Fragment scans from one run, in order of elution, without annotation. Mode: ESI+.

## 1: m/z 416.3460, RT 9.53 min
peak_mz <- c(88.0749, 114.0931, 132.1022, 133.1045, 150.1157, 311.2945, 312.2979)
rel_int <- c(2, 11, 87, 4, 5, 100, 9)

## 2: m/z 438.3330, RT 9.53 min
peak_mz <- c(99.0425, 100.1153, 116.0693, 132.1022, 133.1180, 195.0968, 198.0611, 356.1812, 357.1475, 357.1897, 358.1563, 398.2156)
rel_int <- c(3, 3, 2, 63, 2, 4, 3, 3, 100, 2, 8, 2)

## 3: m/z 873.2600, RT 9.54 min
peak_mz <- c(201.1073, 229.0456, 248.1729, 301.0623, 409.7036, 538.9432, 602.4240, 661.1476, 691.3051, 717.3530, 743.3982, 753.2498, 756.4648, 785.9730, 790.8547, 828.1017, 832.8727, 833.1231, 833.4587, 833.9760, 840.4302, 851.4023, 856.6474, 859.8378, 873.2697)
rel_int <- c(5, 5, 5, 5, 6, 8, 10, 6, 7, 6, 5, 7, 13, 5, 8, 7, 13, 5, 11, 6, 6, 7, 5, 11, 100)

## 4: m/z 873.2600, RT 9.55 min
peak_mz <- c(149.0156, 325.2155, 326.0598, 407.2668, 459.0968, 512.1186, 537.3821, 551.8662, 554.0231, 558.2613, 560.2977, 615.3060, 674.9766, 716.8974, 722.8402, 728.1029, 774.1403, 774.8493, 792.9885, 802.4402, 812.2734, 815.0471, 828.3052, 833.2888, 873.2636)
rel_int <- c(2, 2, 3, 2, 2, 2, 8, 2, 2, 2, 4, 2, 3, 2, 3, 4, 2, 2, 2, 2, 5, 3, 2, 2, 100)

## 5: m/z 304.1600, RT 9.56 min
peak_mz <- c(67.0583, 95.0889, 105.0721, 107.0870, 116.0485, 125.9995, 137.1290, 142.0781, 147.0747, 152.1199, 162.1357, 164.0800, 165.0536, 166.0586, 166.1285, 167.0520, 171.1274, 176.1423, 178.0550, 179.0907, 181.0578, 184.1202, 206.0834, 212.1062, 215.1128, 217.1017, 222.1128, 223.0724, 223.1150, 227.1868, 258.9751, 261.2473, 273.1656, 287.1186, 287.2246, 287.2630)
rel_int <- c(9, 6, 5, 7, 5, 5, 6, 8, 5, 6, 5, 8, 5, 22, 6, 5, 7, 6, 6, 5, 6, 6, 49, 5, 6, 6, 100, 6, 23, 6, 9, 5, 5, 8, 6, 7)

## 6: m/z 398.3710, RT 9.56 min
peak_mz <- c(91.0580, 99.0485, 109.0461, 121.0603, 134.0118, 135.1221, 145.0995, 149.0931, 157.0261, 194.0878, 194.1134, 203.1834, 217.0854, 219.1705, 221.1163, 225.0086, 228.0977, 228.1578, 259.1955, 263.1606, 263.1910, 283.2708, 285.1461, 298.3417, 308.9690, 309.2877, 314.1812, 318.0919, 327.2732, 357.1506, 357.2031, 357.2162, 357.2651, 358.1518, 358.2097, 358.2477)
rel_int <- c(5, 5, 4, 6, 4, 5, 4, 6, 6, 4, 4, 5, 4, 7, 4, 5, 4, 4, 7, 4, 4, 7, 5, 6, 4, 5, 4, 5, 4, 100, 5, 6, 5, 11, 5, 4)

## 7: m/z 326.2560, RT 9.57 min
peak_mz <- c(101.0463, 123.0089, 126.9645, 138.0974, 159.0802, 160.0363, 170.1059, 180.8676, 182.8846, 187.1060, 192.0961, 201.0706, 204.8644, 204.8940, 207.1465, 210.1254, 215.0224, 220.1529, 225.8763, 227.1024, 227.8800, 228.0926, 239.0826, 243.9778, 244.2073, 251.0725, 251.1666, 285.1080, 286.1350, 286.1777, 320.1764)
rel_int <- c(60, 47, 50, 75, 72, 70, 50, 72, 70, 45, 45, 45, 100, 53, 93, 45, 58, 53, 60, 50, 50, 50, 53, 72, 45, 67, 45, 45, 53, 47, 45)

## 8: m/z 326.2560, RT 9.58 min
peak_mz <- c(113.0591, 120.0030, 131.0886, 136.1114, 140.0437, 140.9928, 141.0106, 141.9684, 145.0090, 167.0123, 173.0032, 177.1685, 180.8639, 196.8610, 197.8937, 215.1279, 226.8730, 228.0904, 238.1644, 239.1310, 245.1012, 269.0481, 271.1277, 280.1202, 281.0483, 283.0881, 285.1056, 286.1057, 286.2188, 299.0678, 308.2177)
rel_int <- c(52, 58, 40, 56, 50, 40, 38, 50, 58, 40, 42, 52, 38, 46, 48, 56, 42, 42, 42, 38, 38, 46, 40, 50, 38, 54, 38, 81, 65, 42, 100)

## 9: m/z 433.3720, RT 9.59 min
peak_mz <- c(100.0790, 104.0732, 109.1010, 115.0142, 122.0607, 189.1685, 193.1829, 195.0938, 230.0800, 277.2176, 285.2117, 291.1573, 306.9563, 311.1243, 311.2932, 312.2894, 312.3030, 313.1719, 313.2998, 313.3151, 314.3062, 315.3033, 327.1107, 346.1663, 351.1274, 374.2143, 384.9663, 415.2364, 415.3210)
rel_int <- c(3, 4, 3, 2, 2, 4, 2, 2, 2, 2, 2, 3, 5, 2, 3, 15, 42, 3, 67, 12, 100, 7, 2, 4, 2, 2, 2, 3, 3)

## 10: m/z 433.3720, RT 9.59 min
peak_mz <- c(80.9507, 83.0874, 91.0528, 94.0399, 110.1107, 134.1019, 155.0398, 157.0902, 178.0918, 183.0822, 195.0993, 199.0366, 230.1508, 240.0649, 251.1597, 257.1223, 261.0765, 263.1358, 271.1545, 291.0302, 305.9198, 309.1810, 311.2902, 312.2948, 312.3086, 313.3016, 314.3066, 315.3099, 334.3240, 343.9656, 347.0575, 349.1829, 353.2174, 392.2701, 394.0875, 405.1883)
rel_int <- c(3, 4, 2, 3, 4, 3, 3, 3, 3, 10, 4, 3, 3, 3, 3, 2, 2, 3, 3, 4, 3, 3, 16, 16, 22, 35, 100, 5, 3, 3, 3, 4, 5, 4, 5, 3)

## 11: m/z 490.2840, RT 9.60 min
peak_mz <- c(164.9334, 193.1051, 193.1418, 198.9379, 201.1134, 210.1809, 219.1129, 234.9010, 285.1614, 298.1591, 303.1576, 308.1038, 319.0430, 320.0506, 321.2015, 335.1617, 345.6779, 361.1364, 367.1123, 378.1826, 391.2906, 406.2311, 422.8322, 423.2412, 428.7803, 431.2799, 450.1906, 455.5191, 462.2630, 473.2003)
rel_int <- c(35, 29, 100, 32, 40, 60, 35, 32, 49, 38, 32, 30, 38, 30, 35, 54, 33, 30, 33, 59, 33, 37, 38, 29, 41, 32, 32, 35, 30, 32)

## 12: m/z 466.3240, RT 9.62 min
peak_mz <- c(81.0341, 137.0578, 150.0247, 167.0361, 192.1094, 195.1754, 208.1169, 208.1413, 221.0345, 232.1723, 260.0866, 265.0808, 267.0610, 281.1169, 309.0814, 321.2418, 325.2386, 338.2190, 338.2419, 342.3807, 345.1240, 347.2584, 376.0716, 376.3204, 377.3237, 380.1123, 381.2028, 419.1661, 421.2148, 425.1600, 427.2051, 428.3129, 449.2048, 449.2746, 449.4135)
rel_int <- c(10, 5, 6, 5, 5, 8, 6, 9, 7, 5, 7, 5, 5, 5, 7, 7, 5, 7, 6, 5, 5, 5, 5, 100, 17, 6, 6, 10, 5, 7, 7, 8, 7, 10, 5)

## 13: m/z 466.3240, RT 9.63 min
peak_mz <- c(83.0889, 123.1144, 126.1224, 146.9978, 181.1567, 221.0448, 221.0583, 230.1142, 244.0710, 249.1555, 253.1598, 253.9483, 264.0585, 265.0725, 266.1385, 275.1362, 305.2117, 313.1207, 341.1724, 347.2500, 351.1541, 365.1674, 376.3174, 376.3443, 377.3233, 377.3410, 379.2360, 383.1599, 383.3613, 384.3269, 384.9595, 385.8678, 425.2745, 426.2501, 430.2863, 438.3157)
rel_int <- c(4, 5, 7, 4, 5, 4, 5, 6, 6, 7, 6, 5, 5, 4, 7, 5, 13, 8, 7, 4, 5, 5, 100, 8, 30, 8, 4, 5, 10, 4, 4, 6, 4, 5, 5, 9)

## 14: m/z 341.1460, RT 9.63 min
peak_mz <- c(95.0844, 113.0225, 126.0506, 129.0692, 131.0824, 151.0910, 155.0811, 170.0744, 180.1064, 183.1285, 184.1209, 194.1201, 195.1175, 201.1048, 207.1183, 209.1331, 211.1302, 221.0901, 221.1283, 235.1572, 243.1737, 249.1033, 263.1423, 266.1231, 278.2006, 279.2180, 295.1722, 296.1622, 296.3488, 301.0616, 301.0795, 301.0955, 301.1376, 301.1495, 309.1557, 323.2227)
rel_int <- c(7, 7, 9, 14, 8, 13, 10, 10, 9, 10, 12, 8, 19, 12, 16, 9, 22, 11, 12, 21, 9, 12, 10, 10, 19, 12, 25, 7, 8, 7, 19, 12, 100, 67, 8, 7)

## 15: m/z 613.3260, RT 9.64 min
peak_mz <- c(117.9614, 137.0995, 145.1218, 160.0329, 180.1044, 191.1460, 217.1001, 225.1652, 239.0980, 275.2057, 364.1196, 377.9387, 385.0759, 385.2333, 418.7700, 441.0534, 447.9730, 502.3051, 517.3118, 524.4269, 532.2441, 538.9187, 557.9786, 558.0710, 572.1595, 573.2675, 586.3775, 610.3846)
rel_int <- c(49, 65, 49, 54, 51, 65, 76, 54, 59, 57, 57, 65, 49, 81, 54, 59, 57, 100, 54, 51, 54, 59, 59, 54, 49, 51, 54, 51)

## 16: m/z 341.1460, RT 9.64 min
peak_mz <- c(94.0617, 109.1073, 117.0737, 120.0886, 157.0318, 166.0750, 173.0921, 188.1058, 193.1031, 194.1115, 195.1146, 207.1153, 221.1311, 225.1394, 235.1570, 245.0810, 249.1293, 253.1352, 263.1437, 279.1805, 287.2132, 295.1763, 301.0784, 301.1447)
rel_int <- c(2, 4, 3, 2, 2, 2, 2, 2, 7, 4, 2, 3, 3, 4, 8, 8, 3, 3, 3, 2, 2, 3, 10, 100)

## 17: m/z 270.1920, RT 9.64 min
peak_mz <- c(81.0740, 95.0860, 109.0624, 123.1104, 129.0677, 131.0849, 140.9766, 145.0069, 145.0167, 146.0097, 154.0814, 167.0665, 178.0277, 185.1230, 186.0947, 186.1255, 189.0950, 198.1271, 199.1325, 203.0327, 209.1157, 211.0141, 212.1400, 213.1469, 215.1763, 227.0538, 227.1669, 229.0869, 229.8048, 252.1365, 252.1748, 253.0571)
rel_int <- c(19, 24, 19, 13, 16, 18, 10, 10, 24, 11, 11, 14, 11, 28, 14, 43, 11, 33, 11, 10, 14, 10, 11, 14, 12, 10, 12, 10, 16, 11, 100, 14)

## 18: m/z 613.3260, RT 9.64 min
peak_mz <- c(193.1051, 211.0930, 280.3000, 294.1761, 309.1929, 339.2764, 372.1668, 385.1790, 386.1051, 421.1783, 489.0452, 526.7889, 573.2347, 574.1332, 577.2976, 599.8781)
rel_int <- c(55, 100, 58, 64, 64, 58, 76, 58, 61, 58, 61, 61, 70, 94, 76, 61)

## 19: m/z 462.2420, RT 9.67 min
peak_mz <- c(87.0505, 133.0874, 134.0936, 145.0262, 177.1179, 202.8717, 233.0595, 249.1128, 261.0410, 261.0522, 278.0980, 307.7590, 320.1734, 321.2365, 323.1314, 333.1977, 335.2580, 337.1317, 341.1987, 344.1769, 346.1104, 347.1884, 348.2849, 357.0963, 379.1904, 390.3284, 404.3156, 416.1797, 418.2311, 421.1763, 421.2086, 432.2565, 432.7579, 436.0592, 440.7646, 453.1898)
rel_int <- c(55, 48, 50, 50, 50, 95, 58, 48, 95, 50, 60, 45, 100, 45, 45, 45, 60, 52, 52, 52, 45, 80, 58, 48, 83, 95, 67, 50, 60, 50, 50, 50, 83, 50, 65, 63)

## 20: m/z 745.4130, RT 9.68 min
peak_mz <- c(158.0542, 183.0986, 247.0923, 248.0322, 301.0802, 305.0963, 309.1342, 427.0441, 454.7762, 468.3558, 477.9143, 478.7556, 581.9532, 592.2807, 601.8848, 613.3417, 619.4471, 645.4030, 664.9432, 683.4014, 694.8577, 700.2959, 704.3042, 704.4346, 717.2715, 737.7393, 745.4166)
rel_int <- c(2, 1, 1, 2, 1, 1, 2, 2, 3, 1, 1, 1, 1, 1, 1, 1, 2, 2, 2, 1, 2, 1, 1, 1, 1, 1, 100)

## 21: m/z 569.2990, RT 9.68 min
peak_mz <- c(64.9788, 135.0845, 138.0505, 139.0351, 194.1243, 199.1271, 219.1705, 229.0477, 229.0613, 233.1204, 271.1411, 284.1014, 291.1571, 292.1916, 304.0901, 315.8782, 349.0500, 357.1747, 366.2413, 387.2217, 388.1468, 410.2588, 411.7058, 429.2139, 430.9643, 431.2480, 471.2754, 479.9576, 486.9771, 487.2450, 498.3213, 511.1565, 530.2928, 534.8291, 547.8568, 552.3999)
rel_int <- c(61, 79, 53, 47, 47, 58, 55, 50, 53, 95, 50, 55, 97, 63, 61, 47, 53, 68, 47, 55, 47, 100, 66, 47, 53, 61, 84, 55, 50, 55, 74, 53, 58, 63, 84, 55)

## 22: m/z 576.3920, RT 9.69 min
peak_mz <- c(89.0599, 121.0334, 121.0638, 133.0855, 165.0908, 177.1064, 177.1146, 177.1208, 209.9075, 227.1299, 233.1935, 259.2254, 271.1800, 277.2125, 277.2255, 278.2197, 291.2597, 292.0732, 303.2405, 321.2379, 322.2480, 338.9323, 341.1977, 343.2212, 370.9786, 448.2678, 448.2879, 459.2719, 500.2554, 527.3115, 532.6882, 559.3537, 559.3853, 560.3740, 560.4069, 576.3989)
rel_int <- c(31, 10, 15, 100, 46, 21, 16, 13, 7, 15, 24, 7, 7, 54, 83, 21, 8, 10, 9, 12, 10, 7, 10, 7, 8, 14, 14, 8, 7, 8, 13, 9, 54, 19, 19, 26)

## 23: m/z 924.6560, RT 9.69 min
peak_mz <- c(89.0599, 118.0905, 133.0849, 133.0918, 141.1743, 177.1098, 221.1324, 221.1426, 273.2361, 274.2506, 309.1184, 318.2695, 337.1251, 395.2287, 405.3105, 449.3653, 476.7968, 486.3153, 493.3882, 514.3199, 647.0618, 660.3605, 681.1744, 723.4141, 767.4460, 768.4431, 825.4614, 863.0879, 879.3470, 899.8646, 907.6157, 907.6620, 908.6072, 908.6365, 916.1154, 924.6475)
rel_int <- c(9, 4, 15, 7, 5, 13, 4, 5, 3, 3, 3, 4, 3, 3, 3, 8, 3, 4, 3, 3, 3, 3, 5, 4, 4, 4, 3, 5, 3, 3, 34, 7, 4, 3, 3, 100)

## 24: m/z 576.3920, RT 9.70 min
peak_mz <- c(89.0579, 89.0630, 121.0685, 131.0666, 133.0868, 134.0945, 147.0879, 163.1127, 165.0908, 165.0984, 167.1067, 175.0990, 177.1142, 209.1110, 233.1927, 235.1409, 259.2046, 265.1622, 266.3185, 275.1376, 277.2151, 277.2322, 278.2193, 285.3014, 315.1820, 321.2383, 370.1358, 403.2221, 447.2448, 447.2685, 448.2654, 448.2770, 511.7318, 559.3763, 559.4030, 560.3870)
rel_int <- c(14, 51, 18, 13, 84, 21, 23, 13, 31, 12, 13, 26, 28, 11, 34, 20, 12, 12, 13, 20, 100, 28, 12, 15, 10, 23, 12, 11, 27, 25, 16, 19, 12, 33, 20, 15)

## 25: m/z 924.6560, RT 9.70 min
peak_mz <- c(89.0566, 99.1169, 133.0787, 133.0859, 159.0942, 265.1667, 271.0720, 365.1623, 398.2498, 436.1651, 469.3136, 473.2778, 486.2801, 526.9311, 537.3863, 564.3660, 580.9687, 705.6876, 753.8412, 778.7062, 783.4712, 791.1037, 815.9918, 827.8090, 842.8959, 864.2154, 871.8967, 880.4083, 881.8317, 889.6033, 898.7170, 904.1223, 907.4477, 907.6062, 915.5562, 924.6479)
rel_int <- c(5, 2, 2, 2, 2, 2, 2, 3, 2, 2, 2, 2, 3, 2, 2, 5, 3, 2, 2, 2, 2, 2, 2, 2, 3, 3, 2, 2, 2, 2, 2, 2, 2, 8, 2, 100)

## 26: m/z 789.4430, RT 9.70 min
peak_mz <- c(191.1125, 347.0122, 353.1579, 383.2206, 445.2060, 451.7627, 476.2763, 500.4483, 515.7834, 585.9201, 595.3643, 603.3434, 621.2514, 628.7396, 648.2319, 653.3052, 661.9372, 666.9710, 674.2979, 691.4136, 708.0812, 711.1170, 746.2666, 763.9229, 781.0208, 789.4525)
rel_int <- c(2, 5, 2, 2, 3, 4, 2, 2, 2, 3, 2, 3, 2, 2, 3, 3, 3, 3, 3, 3, 3, 3, 2, 2, 4, 100)

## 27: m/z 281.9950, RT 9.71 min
peak_mz <- c(93.0702, 95.0887, 95.0944, 96.1026, 97.0657, 107.0874, 109.0987, 123.0793, 134.0961, 137.1365, 153.9707, 170.0002, 171.1025, 171.1180, 172.1135, 178.9626, 184.1253, 186.1901, 190.1705, 194.1051, 195.0652, 196.1075, 198.0893, 198.1370, 199.1335, 205.0699, 208.0885, 238.9983, 248.9891, 249.0012, 250.9651, 250.9782, 263.0533, 265.0315, 266.9983, 267.0100)
rel_int <- c(19, 34, 21, 22, 16, 57, 42, 27, 35, 22, 16, 18, 37, 17, 20, 20, 17, 17, 16, 44, 16, 21, 16, 20, 25, 21, 18, 25, 22, 20, 94, 55, 23, 16, 100, 73)

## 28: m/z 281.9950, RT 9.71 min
peak_mz <- c(91.0546, 92.0574, 93.0735, 95.0893, 99.0505, 100.0245, 107.0815, 107.0891, 109.1002, 134.0905, 137.1340, 143.1878, 144.0946, 151.1136, 152.0639, 171.1091, 172.8558, 176.0545, 184.0867, 186.1257, 186.1330, 187.0991, 202.1255, 210.0918, 210.1378, 212.0254, 212.1132, 233.2304, 239.1384, 248.1390, 248.9921, 250.9682, 250.9783, 265.0175, 266.9956, 267.0027)
rel_int <- c(9, 8, 23, 37, 8, 8, 8, 8, 12, 27, 10, 8, 14, 12, 8, 9, 8, 8, 11, 13, 11, 10, 13, 12, 8, 9, 38, 11, 15, 11, 41, 73, 100, 14, 23, 14)

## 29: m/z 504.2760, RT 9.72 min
peak_mz <- c(90.9815, 102.0937, 109.0963, 116.9510, 123.1179, 138.0744, 142.0917, 146.9670, 163.9453, 222.0519, 277.1772, 283.2379, 283.2653, 284.2702, 301.0993, 303.0810, 310.2390, 311.1025, 343.0782, 350.1876, 376.1413, 380.3031, 380.3191, 381.1620, 403.2857, 405.0922, 423.1121, 428.2662, 444.3107, 447.0158, 458.2461, 460.2236, 463.2742, 476.2700, 487.3066, 487.3229)
rel_int <- c(4, 11, 2, 3, 4, 5, 5, 3, 2, 2, 2, 5, 100, 23, 3, 2, 3, 2, 2, 3, 2, 6, 8, 2, 3, 2, 5, 2, 2, 3, 3, 2, 3, 4, 2, 5)

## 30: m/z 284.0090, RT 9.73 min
peak_mz <- c(81.0724, 93.0567, 97.1087, 104.0308, 109.1074, 110.0242, 123.1172, 129.0693, 147.0881, 154.0432, 156.8917, 158.1002, 171.1169, 172.0771, 178.9621, 179.0678, 182.9209, 186.0879, 189.1575, 193.0947, 197.1416, 200.1104, 209.1246, 213.1574, 222.9413, 223.9322, 237.1514, 248.9937, 250.0049, 250.9732, 251.9762, 255.2535, 266.1913, 267.2011, 269.0121, 271.7058)
rel_int <- c(28, 31, 31, 48, 38, 36, 53, 30, 40, 47, 51, 29, 53, 29, 31, 40, 35, 47, 27, 50, 27, 49, 51, 31, 29, 29, 85, 100, 77, 31, 60, 27, 47, 48, 29, 35)

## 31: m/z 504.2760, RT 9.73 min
peak_mz <- c(102.0893, 103.0977, 140.1002, 142.0912, 178.0354, 199.0337, 201.0082, 227.1248, 235.1325, 272.0784, 275.1247, 283.0957, 283.2641, 283.2860, 284.2682, 298.1197, 310.7505, 311.2997, 315.0912, 328.1422, 358.0309, 361.0903, 367.2064, 371.8073, 375.1389, 377.9752, 380.3197, 381.1300, 381.1529, 383.2310, 422.1573, 424.1313, 430.2527, 463.2297, 465.1322, 504.2804)
rel_int <- c(7, 4, 4, 5, 4, 4, 4, 4, 4, 4, 7, 10, 100, 4, 22, 5, 5, 4, 5, 5, 7, 6, 10, 4, 5, 4, 30, 4, 4, 5, 5, 4, 6, 4, 6, 21)

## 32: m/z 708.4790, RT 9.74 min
peak_mz <- c(87.0471, 89.0588, 117.0947, 131.0712, 133.0890, 165.1035, 175.1192, 177.1091, 177.1245, 189.1293, 201.1248, 217.1334, 221.1350, 233.1943, 235.1283, 259.1987, 277.2042, 277.2208, 303.2348, 303.2442, 321.2437, 358.8759, 379.3090, 383.2135, 579.3232, 579.3386, 579.3586, 583.2495, 622.7930, 627.2626, 663.2458, 691.4465, 691.4691, 691.4848, 692.4740, 708.4864)
rel_int <- c(6, 12, 24, 6, 100, 8, 10, 23, 22, 8, 10, 9, 13, 21, 8, 7, 11, 44, 9, 18, 18, 10, 9, 13, 8, 13, 13, 9, 9, 9, 13, 25, 29, 17, 30, 92)

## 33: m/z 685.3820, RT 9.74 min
peak_mz <- c(96.0819, 133.0850, 144.0725, 188.1096, 221.0855, 265.1102, 372.1644, 372.1776, 389.2333, 399.1848, 435.1624, 480.3704, 512.9907, 538.3583, 540.2789, 608.3690, 621.3187, 625.4229, 626.2250, 628.8006, 630.8209, 652.8965, 667.3167, 685.3848)
rel_int <- c(2, 2, 4, 2, 4, 2, 2, 5, 2, 4, 2, 3, 2, 5, 2, 2, 3, 3, 3, 2, 2, 3, 3, 100)

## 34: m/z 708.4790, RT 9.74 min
peak_mz <- c(89.0609, 121.0634, 131.0692, 133.0804, 133.0888, 157.0894, 165.0890, 165.1002, 175.1008, 177.1124, 191.1070, 209.1147, 219.1231, 221.1451, 233.1898, 255.1588, 259.2028, 265.1656, 277.2164, 277.2307, 278.2222, 279.1541, 300.1962, 309.1935, 310.2039, 321.2373, 323.2040, 397.1453, 447.2866, 579.3344, 580.3475, 619.1957, 691.4601, 691.4823, 692.4463, 692.4752)
rel_int <- c(37, 8, 33, 27, 100, 15, 13, 11, 43, 72, 14, 16, 23, 17, 21, 10, 9, 12, 69, 21, 26, 13, 9, 7, 10, 30, 10, 7, 13, 9, 15, 9, 49, 29, 15, 54)

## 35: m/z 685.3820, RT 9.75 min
peak_mz <- c(259.9058, 297.2362, 299.8767, 302.7146, 337.2265, 348.9710, 370.0904, 403.0876, 403.2036, 408.2541, 426.1892, 432.7097, 474.2256, 487.1620, 497.2292, 515.2760, 525.4293, 535.2838, 544.9503, 550.2222, 580.2402, 587.8862, 593.2260, 610.0941, 613.2802, 621.4150, 627.4243, 645.1866, 652.3931, 652.4167, 652.9114, 658.1879, 663.3820, 677.4584, 685.3819)
rel_int <- c(5, 9, 6, 5, 7, 5, 7, 6, 5, 6, 7, 6, 5, 6, 6, 28, 5, 6, 5, 6, 5, 10, 6, 7, 5, 6, 5, 7, 5, 26, 7, 7, 5, 5, 100)

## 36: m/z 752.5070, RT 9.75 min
peak_mz <- c(89.0608, 131.0687, 133.0869, 163.0835, 167.1041, 175.0920, 175.1057, 176.0983, 177.1026, 177.1145, 177.1264, 191.1092, 211.1362, 221.1489, 233.1962, 252.1762, 259.2137, 265.1629, 277.2109, 277.2240, 303.2358, 319.2244, 321.2443, 322.2407, 324.1869, 353.2142, 367.2292, 387.2332, 397.2510, 399.1948, 411.3148, 623.3606, 650.1394, 735.4952, 736.4938, 736.5205)
rel_int <- c(25, 16, 96, 10, 16, 13, 18, 9, 12, 43, 11, 10, 21, 12, 21, 9, 9, 18, 51, 60, 32, 20, 25, 11, 9, 27, 26, 13, 12, 8, 16, 25, 9, 100, 57, 27)

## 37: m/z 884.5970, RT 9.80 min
peak_mz <- c(87.0490, 89.0582, 119.0016, 133.0933, 146.0941, 155.0663, 159.1083, 177.1084, 188.0116, 222.1421, 245.1471, 277.2142, 278.2143, 299.1942, 321.2359, 377.2050, 398.2417, 413.0916, 447.2986, 453.2804, 522.2998, 534.3134, 552.9867, 557.2537, 582.0272, 619.2168, 767.8655, 771.0563, 802.2560, 831.4169, 867.2115, 867.5599, 868.5723, 868.6104, 871.0818, 884.5844)
rel_int <- c(8, 4, 7, 7, 10, 4, 6, 8, 6, 6, 4, 8, 5, 10, 4, 4, 4, 14, 4, 6, 5, 4, 7, 4, 4, 4, 20, 7, 4, 4, 4, 18, 13, 9, 8, 100)

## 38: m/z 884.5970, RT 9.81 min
peak_mz <- c(87.0449, 131.0644, 177.1118, 220.1601, 221.1413, 309.1910, 322.2498, 352.2051, 378.4010, 411.0717, 440.9610, 562.5784, 606.3271, 630.4176, 648.4581, 668.6553, 697.6927, 701.8538, 729.3689, 762.5240, 788.8553, 797.1566, 839.0562, 844.9003, 845.0317, 849.1928, 849.3152, 867.5400, 867.5788, 868.5820, 884.6041)
rel_int <- c(5, 5, 7, 5, 6, 17, 9, 6, 8, 5, 5, 5, 6, 8, 5, 5, 7, 5, 6, 7, 5, 7, 9, 8, 5, 10, 5, 6, 17, 10, 100)

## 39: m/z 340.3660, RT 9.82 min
peak_mz <- c(84.9572, 119.0810, 120.0469, 127.0105, 128.1458, 130.1583, 133.1015, 135.0816, 143.0531, 151.0053, 153.1313, 157.0894, 162.1371, 170.0553, 175.9870, 179.0707, 179.0915, 180.8580, 188.9774, 204.1761, 217.0925, 220.1416, 222.9341, 249.9153, 256.2056, 257.1809, 265.0294, 278.8564, 281.0564, 282.0508, 283.0429, 284.3389, 285.3360, 301.0837, 314.1703, 324.2001)
rel_int <- c(20, 25, 28, 20, 19, 100, 20, 26, 18, 17, 17, 17, 31, 17, 73, 18, 39, 19, 27, 20, 17, 22, 21, 21, 31, 22, 21, 20, 20, 17, 37, 29, 53, 18, 20, 18)

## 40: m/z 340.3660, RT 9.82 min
peak_mz <- c(67.0516, 98.1003, 121.0651, 130.1645, 137.9652, 139.0000, 146.1012, 167.0388, 167.0626, 171.1100, 172.0095, 195.0957, 211.0774, 214.1064, 226.0878, 227.0928, 227.1285, 228.1087, 233.1564, 240.0558, 240.0938, 248.0763, 259.1495, 261.1558, 265.1742, 267.0186, 268.0226, 281.0323, 281.0517, 282.1459, 284.3335, 284.3462, 285.3372, 300.2356, 301.0884, 333.2192)
rel_int <- c(33, 62, 33, 43, 33, 34, 34, 36, 34, 31, 36, 71, 34, 31, 40, 31, 60, 59, 33, 31, 31, 31, 31, 31, 33, 31, 31, 31, 100, 33, 36, 33, 36, 59, 31, 48)

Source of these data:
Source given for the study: cover crops
Preparation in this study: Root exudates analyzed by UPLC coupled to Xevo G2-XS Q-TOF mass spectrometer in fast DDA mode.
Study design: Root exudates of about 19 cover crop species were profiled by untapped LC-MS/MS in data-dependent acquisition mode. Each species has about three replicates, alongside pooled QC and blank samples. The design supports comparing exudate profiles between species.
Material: root exudate
Title: CoverCrop RootExudates LCMS/MS DDA
